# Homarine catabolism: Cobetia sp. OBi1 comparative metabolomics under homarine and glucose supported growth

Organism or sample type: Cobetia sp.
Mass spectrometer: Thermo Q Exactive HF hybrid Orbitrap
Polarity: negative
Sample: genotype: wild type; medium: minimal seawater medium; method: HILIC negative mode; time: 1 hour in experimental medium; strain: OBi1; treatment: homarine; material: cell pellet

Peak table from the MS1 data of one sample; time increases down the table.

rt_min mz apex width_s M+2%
11.25 278.001 4.1e4 11 -
11.27 104.034 2.3e5 13 -
11.27 239.140 3.4e4 32 -
11.27 210.914 3.4e4 22 -
11.27 300.904 2.6e4 13 -
11.28 113.023 1.6e5 26 -
11.28 284.268 5.9e4 29 -
11.28 354.867 3.0e4 11 -
11.28 160.949 2.7e4 18 -
11.30 341.109 5.6e4 75 -
11.30 61.027 4.3e4 22 -
11.30 169.098 3.7e4 31 -
11.30 177.041 3.0e4 13 -
11.32 140.993 4.4e4 76 -
11.33 61.998 9.6e4 8 -
11.33 218.067 4.2e4 17 -
11.33 373.975 2.7e4 6 -
11.37 241.012 2.1e5 11 -
11.37 236.031 1.3e5 10 -
11.37 227.453 3.7e4 13 -
11.38 388.014 2.2e5 12 -
11.38 465.992 7.0e4 11 -
11.38 451.087 5.7e4 8 -
11.38 341.993 4.2e4 12 -
11.38 325.185 3.9e4 39 -
11.38 99.044 3.0e4 33 -
11.38 152.995 2.7e4 9 -
11.40 132.867 2.6e5 4 -
11.40 134.864 2.1e5 4 -
11.40 160.061 1.6e5 7 -
11.40 217.030 1.1e5 4 -
11.40 204.004 7.6e4 9 -
11.40 136.862 7.1e4 6 -
11.40 134.894 6.7e4 11 -
11.40 159.077 6.6e4 5 -
11.40 130.956 5.0e4 18 -
11.40 140.011 4.9e4 6 -
11.40 254.698 3.6e4 6 -
11.40 243.028 2.6e4 12 -
11.41 398.989 2.8e4 16 -
11.43 383.085 1.6e5 10 -
11.43 429.105 6.4e4 10 -
11.43 405.066 4.1e4 8 -
11.45 114.935 2.4e5 34 -
11.45 361.102 7.4e4 9 -
11.45 326.110 4.7e4 15 -
11.45 311.169 4.5e4 68 -
11.45 171.139 3.1e4 22 -
11.46 568.206 2.1e5 10 -
11.46 397.989 1.5e5 21 -
11.46 61.998 1.1e5 15 -
11.46 184.002 6.2e4 19 -
11.46 61.017 5.0e4 4 -
11.46 170.996 3.1e4 21 -
11.46 245.971 2.7e4 7 -
11.48 122.035 1.1e5 11 -
11.48 124.051 1.1e5 12 -
11.48 141.001 1.0e5 37 -
11.48 120.019 3.4e4 26 -
11.48 164.082 3.3e4 9 -
11.48 160.051 3.3e4 8 -
11.48 200.094 3.3e4 9 -
11.48 185.010 2.8e4 10 -
11.49 147.042 1.5e5 13 -
11.49 129.018 8.1e4 14 -
11.49 95.984 5.8e4 23 -
11.49 61.005 4.8e4 18 -
11.49 146.502 4.7e4 7 -
11.49 315.070 4.4e4 9 -
11.49 211.280 3.8e4 12 -
11.49 487.344 3.7e4 13 -
11.49 93.018 3.2e4 23 -
11.51 131.036 1.4e5 10 -
11.51 100.039 7.9e4 28 -
11.51 145.591 4.4e4 5 -
11.51 331.056 3.7e4 14 -
11.53 74.024 1.9e5 20 -
11.53 66.009 1.3e5 14 -
11.53 76.003 1.1e5 8 -
11.53 76.987 7.7e4 7 -
11.53 293.100 7.5e4 8 -
11.53 487.365 4.8e4 13 -
11.53 669.239 4.4e4 10 -
11.53 134.071 4.4e4 30 -
11.53 135.030 3.5e4 26 -
11.53 152.035 3.2e4 37 -
11.54 416.145 1.5e5 13 -
11.54 522.185 6.2e4 11 -
11.54 322.008 5.6e4 14 -
11.54 61.027 5.2e4 8 -
11.54 139.937 5.1e4 88 -
11.54 214.833 4.6e4 8 -
11.56 389.127 1.8e5 20 -
11.56 499.200 1.6e5 9 -
11.56 116.933 1.3e5 182 -
11.56 337.063 1.2e5 15 -
11.56 399.155 9.6e4 13 -
11.56 298.034 8.6e4 13 -
11.56 391.123 7.6e4 16 -
11.56 355.154 6.4e4 14 -
11.56 146.012 6.2e4 12 -
11.56 329.031 5.8e4 11 -
11.56 94.963 5.2e4 7 -
11.56 691.220 3.5e4 10 -
11.56 61.009 3.4e4 19 -
11.56 359.045 2.9e4 18 -
11.57 227.450 4.8e4 17 -
11.57 164.011 4.6e4 13 -
11.59 388.123 4.2e4 6 -
11.60 131.035 2.1e5 3 -
11.60 118.040 2.0e5 13 -
11.60 130.040 2.0e5 6 -
11.60 163.062 1.9e5 9 -
11.60 105.045 1.9e5 10 -
11.60 171.067 1.8e5 4 -
11.60 122.035 1.8e5 4 -
11.60 157.051 1.8e5 4 -
11.60 121.051 1.7e5 6 -
11.60 159.067 1.6e5 11 -
11.60 134.035 1.6e5 11 -
11.60 90.009 1.2e5 8 -
11.60 138.067 8.9e4 16 -
11.60 121.040 8.0e4 17 -
11.60 149.046 7.7e4 8 -
11.60 187.062 7.3e4 8 -
11.60 173.083 6.8e4 15 -
11.60 189.078 6.5e4 12 -
11.60 297.042 6.5e4 17 -
11.60 116.024 6.2e4 10 -
11.60 208.020 6.0e4 17 -
11.60 165.078 5.5e4 25 -
11.60 108.056 4.7e4 15 -
11.60 160.051 4.4e4 16 -
11.60 152.046 4.4e4 14 -
11.60 185.083 4.3e4 4 -
11.60 184.062 4.3e4 15 -
11.60 135.067 4.2e4 13 -
11.60 191.056 3.3e4 30 -
11.60 210.078 3.2e4 12 -
11.60 112.003 3.0e4 37 -
11.60 415.142 3.0e4 10 -
11.60 351.143 2.9e4 11 -
11.60 173.093 2.6e4 10 -
11.62 465.142 6.7e4 10 -
11.62 167.065 4.9e4 23 -
11.62 341.993 4.8e4 11 -
11.62 239.140 3.6e4 130 -
11.64 280.021 2.8e4 9 -
11.64 175.018 2.8e4 10 -
11.65 375.132 7.9e4 15 -
11.67 266.940 8.2e4 13 -
11.67 216.089 3.7e4 6 -
11.67 117.091 2.9e4 17 -
11.67 243.099 2.8e4 16 -
11.69 78.958 2.7e5 12 -
11.69 318.020 5.6e4 17 -
11.69 212.019 4.0e4 14 -
11.69 84.027 3.6e4 13 -
11.69 214.833 2.9e4 6 -
11.70 188.962 6.9e4 13 -
11.70 143.034 4.5e4 24 -
11.70 164.046 2.8e4 19 -
11.72 136.862 4.3e4 12 -
11.72 95.984 4.2e4 16 -
11.74 486.187 3.6e4 9 -
11.74 154.087 3.5e4 17 -
11.75 160.061 9.8e4 10 -
11.77 155.946 1.4e5 41 -
11.77 210.932 1.3e5 34 -
11.77 154.011 1.3e5 9 -
11.77 313.931 8.7e4 34 -
11.77 234.922 5.9e4 39 -
11.77 93.020 5.4e4 17 -
11.77 383.974 4.8e4 10 -
11.77 171.139 3.5e4 134 -
11.77 164.035 3.0e4 23 -
11.77 236.953 2.9e4 9 -
11.77 61.009 2.8e4 10 -
11.79 286.912 1.2e5 28 -
11.79 305.996 8.8e4 10 -
11.79 68.024 6.0e4 16 -
11.79 61.027 4.2e4 30 -
11.80 310.902 2.4e5 30 -
11.80 114.019 1.0e5 66 -
11.80 194.004 5.1e4 7 -
11.80 227.456 4.1e4 34 -
11.80 120.031 3.4e4 10 -
11.80 154.062 3.3e4 75 -
11.80 327.978 2.8e4 7 -
11.80 96.019 2.7e4 10 -
11.82 92.024 2.7e5 8 -
11.82 98.024 2.2e5 188 -
11.82 136.051 2.0e5 7 -
11.82 131.035 2.0e5 5 -
11.82 148.051 1.6e5 8 -
11.82 122.035 1.5e5 7 -
11.82 150.067 1.5e5 13 -
11.82 157.051 1.5e5 4 -
11.82 107.043 1.5e5 7 -
11.82 90.009 1.2e5 6 -
11.82 107.024 1.2e5 5 -
11.82 133.051 1.1e5 8 -
11.82 186.078 9.1e4 7 -
11.82 233.924 8.6e4 30 -
11.82 149.046 6.9e4 4 -
11.82 76.003 6.8e4 5 -
11.82 61.017 5.5e4 29 -
11.82 89.013 5.5e4 7 -
11.82 122.967 4.8e4 11 -
11.82 140.046 4.5e4 20 -
11.82 332.884 4.3e4 13 -
11.82 161.083 4.3e4 18 -
11.82 201.078 4.1e4 5 -
11.82 202.073 4.0e4 13 -
11.82 120.019 3.8e4 12 -
11.82 133.040 3.6e4 45 -
11.82 164.082 3.2e4 26 -
11.82 139.050 3.1e4 31 -
11.82 135.067 2.9e4 18 -
11.82 94.741 2.8e4 31 -
11.84 61.002 1.4e5 6 -
11.84 292.892 1.2e5 32 -
11.84 156.943 8.8e4 45 -
11.84 177.078 7.7e4 19 -
11.84 84.019 5.2e4 17 -
11.84 104.024 3.8e4 16 -
11.84 116.034 3.5e4 41 -
11.84 131.082 2.7e4 8 -
11.87 127.896 7.3e4 59 -
11.89 98.060 9.7e4 10 -
11.89 290.069 4.3e4 13 -
11.89 94.997 4.3e4 18 -
11.89 370.869 3.9e4 25 -
11.89 360.007 3.1e4 6 -
11.89 114.055 2.7e4 30 -
11.91 131.035 2.3e5 5 -
11.91 136.051 2.0e5 5 -
11.91 148.051 1.9e5 5 -
11.91 134.035 1.9e5 5 -
11.91 163.062 1.8e5 6 -
11.91 118.040 1.8e5 4 -
11.91 130.040 1.8e5 5 -
11.91 121.051 1.7e5 12 -
11.91 171.067 1.6e5 5 -
11.91 107.024 1.5e5 5 -
11.91 300.049 1.5e5 12 -
11.91 157.051 1.4e5 5 -
11.91 93.008 1.1e5 9 -
11.91 108.019 1.0e5 10 -
11.91 162.067 8.7e4 5 -
11.91 65.997 7.9e4 12 -
11.91 174.961 7.6e4 34 -
11.91 288.909 5.4e4 31 -
11.91 110.043 4.9e4 25 -
11.91 138.030 4.8e4 39 -
11.92 65.013 2.7e5 6 -
11.92 122.035 1.3e5 4 -
11.92 239.017 1.1e5 13 -
11.92 211.001 9.2e4 15 -
11.92 69.008 7.5e4 6 -
11.92 76.987 7.4e4 10 -
11.92 80.974 4.7e4 39 -
11.92 110.024 3.6e4 34 -
11.94 209.934 3.2e4 34 -
11.96 235.122 4.5e4 135 -
11.96 216.922 3.7e4 28 -
11.96 61.005 3.7e4 21 -
11.98 235.954 1.6e5 50 -
11.98 354.866 3.2e4 25 -
11.98 218.963 3.2e4 32 -
12.00 311.902 5.9e4 22 -
12.00 176.929 3.9e4 59 -
12.00 184.938 3.8e4 34 -
12.00 61.009 2.6e4 9 -
12.01 429.126 6.6e4 13 -
12.01 300.905 5.1e4 17 -
12.01 134.972 5.1e4 34 -
12.01 271.023 3.9e4 10 -
12.01 312.900 3.6e4 29 -
12.03 169.098 3.6e4 75 -
12.03 192.988 3.6e4 17 -
12.05 248.079 3.3e4 13 -
12.05 210.914 3.2e4 27 -
12.05 293.892 2.9e4 24 -
12.05 174.040 2.6e4 9 -
12.07 180.958 3.0e4 24 -
12.08 134.046 8.4e4 18 -
12.08 214.833 3.5e4 18 -
12.08 204.913 3.2e4 29 -
12.10 195.939 3.6e4 38 -
12.12 74.993 8.8e4 39 -
12.12 88.987 3.5e4 13 -
12.14 76.987 5.3e4 8 -
12.14 245.115 5.2e4 12 -
12.14 358.881 2.6e4 16 -
12.16 234.933 9.6e4 35 -
12.16 209.024 4.4e4 10 -
12.17 316.046 2.0e5 12 -
12.17 102.027 1.8e5 13 -
12.17 120.037 1.5e5 9 -
12.17 103.039 1.1e5 16 -
12.17 143.026 3.3e4 10 -
12.19 109.941 5.8e4 89 -
12.19 94.962 4.0e4 24 -
12.19 98.955 3.1e4 69 -
12.21 137.940 2.6e5 138 -
12.21 73.028 2.4e5 23 -
12.21 126.904 1.8e5 6 -
12.21 99.008 1.0e5 16 -
12.21 134.894 3.6e4 8 -
12.21 338.028 3.4e4 8 -
12.23 192.998 1.0e5 10 -
12.23 170.009 9.6e4 12 -
12.23 345.011 5.3e4 15 -
12.23 232.991 4.1e4 8 -
12.23 178.072 3.8e4 17 -
12.24 606.075 1.8e5 10 -
12.24 212.132 5.0e4 66 -
12.24 61.027 4.7e4 18 -
12.24 94.997 3.8e4 36 -
12.26 146.024 1.2e5 43 -
12.26 302.534 6.6e4 9 -
12.26 61.008 3.2e4 15 -
12.28 214.080 1.7e5 189 -
12.28 124.001 2.9e4 7 -
12.30 318.980 5.0e4 7 -
12.30 185.083 4.1e4 5 -
12.30 61.004 3.7e4 27 -
12.30 396.957 2.8e4 8 -
12.31 122.035 1.3e5 15 -
12.31 162.067 9.6e4 11 -
12.31 166.996 9.3e4 11 -
12.31 116.024 8.2e4 6 -
12.31 144.056 6.4e4 5 -
12.31 158.046 4.0e4 10 -
12.31 203.093 3.2e4 16 -
12.31 206.989 3.0e4 9 -
12.31 156.996 2.6e4 35 -
12.33 276.989 6.5e4 8 -
12.33 215.010 5.9e4 53 -
12.33 200.094 3.8e4 13 -
12.33 227.453 3.6e4 30 -
12.33 136.948 3.5e4 67 -
12.33 135.067 2.7e4 7 -
12.35 499.171 1.1e5 8 -
12.37 78.972 2.6e4 17 -
12.38 389.127 2.1e5 11 -
12.38 397.113 3.7e4 16 -
12.38 171.019 3.3e4 27 -
12.40 391.124 6.2e4 10 -
12.40 211.280 4.5e4 60 -
12.40 351.143 3.0e4 16 -
12.40 146.097 3.0e4 20 -
12.42 375.132 2.4e5 16 -
12.42 416.145 1.9e5 15 -
12.42 355.154 6.3e4 13 -
12.42 399.155 5.1e4 13 -
12.42 473.083 4.5e4 14 -
12.44 459.114 3.7e4 16 -
12.44 374.128 3.7e4 15 -
12.44 288.910 3.0e4 14 -
12.44 93.019 2.8e4 18 -
12.44 388.123 2.6e4 7 -
12.46 227.202 3.1e4 65 -
12.47 212.131 5.2e4 52 -
12.47 160.949 3.6e4 91 -
12.47 61.005 3.3e4 9 -
12.49 80.011 1.2e5 181 -
12.51 90.970 1.9e5 61 -
12.53 368.052 9.0e4 7 -
12.53 61.017 7.3e4 13 -
12.53 326.092 7.1e4 11 -
12.53 206.163 5.1e4 11 -
12.53 142.040 4.2e4 35 -
12.53 191.093 3.8e4 60 -
12.54 185.003 6.2e4 11 -
12.54 158.016 4.1e4 123 -
12.54 243.027 3.6e4 13 -
12.56 88.987 2.7e4 11 -
12.58 122.035 1.3e5 5 -
12.60 210.059 1.9e5 34 -
12.60 150.066 1.8e5 14 -
12.60 125.035 1.1e5 16 -
12.60 187.062 7.4e4 32 -
12.60 212.018 6.7e4 55 -
12.60 110.043 5.6e4 68 -
12.60 146.055 4.2e4 40 -
12.60 227.058 3.5e4 39 -
12.60 194.067 3.1e4 10 -
12.60 111.936 3.0e4 19 -
12.60 176.082 2.9e4 9 -
12.62 97.040 1.8e5 85 -
12.62 141.000 1.8e5 117 -
12.62 68.024 4.8e4 23 -
12.62 94.004 4.8e4 5 -
12.62 84.027 4.6e4 14 -
12.63 215.074 2.1e5 153 -
12.63 162.959 1.7e5 81 -
12.63 148.112 6.7e4 25 -
12.63 93.020 5.3e4 14 -
